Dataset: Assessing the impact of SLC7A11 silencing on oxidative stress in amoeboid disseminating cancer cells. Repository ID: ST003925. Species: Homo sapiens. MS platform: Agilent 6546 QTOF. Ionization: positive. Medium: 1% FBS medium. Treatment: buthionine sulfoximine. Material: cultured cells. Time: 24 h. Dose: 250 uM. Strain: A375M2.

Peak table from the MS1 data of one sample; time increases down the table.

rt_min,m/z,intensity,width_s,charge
3.61,1080.938,9.2e3,4,-
3.61,1052.943,9.0e3,6,1
3.61,376.919,8.2e3,8,-
3.61,1074.925,8.2e3,4,-
3.61,263.145,7.7e3,6,-
3.61,546.946,6.1e3,9,-
3.61,661.052,5.8e3,4,-
3.61,302.879,5.7e3,11,-
3.61,639.067,5.6e3,5,-
3.61,574.946,5.5e3,8,-
3.61,296.862,5.1e3,8,-
3.63,119.035,1.6e4,7,-
3.63,365.104,1.2e4,6,-
3.63,250.092,1.2e4,8,-
3.63,210.079,1.2e4,4,-
3.63,1014.993,1.1e4,5,-
3.63,730.234,8.9e3,7,-
3.63,957.009,8.2e3,4,-
3.63,410.024,7.7e3,6,-
3.63,978.987,6.9e3,4,-
3.65,214.154,2.3e4,5,-
3.65,346.040,2.3e4,6,1
3.65,324.058,1.8e4,4,-
3.65,524.055,1.7e4,5,-
3.65,160.132,1.6e4,5,-
3.65,444.030,1.5e4,5,-
3.65,100.112,1.5e4,4,-
3.65,200.929,1.2e4,225,-
3.65,568.182,1.1e4,6,1
3.65,565.965,1.1e4,6,1
3.65,330.058,9.6e3,7,-
3.65,778.205,8.7e3,4,-
3.65,394.929,8.2e3,8,-
3.65,141.065,8.2e3,5,-
3.65,721.911,7.9e3,10,-
3.65,549.970,7.6e3,5,-
3.65,1193.090,7.4e3,4,-
3.65,116.070,7.3e3,8,-
3.65,707.923,6.8e3,7,-
3.65,835.262,6.7e3,4,-
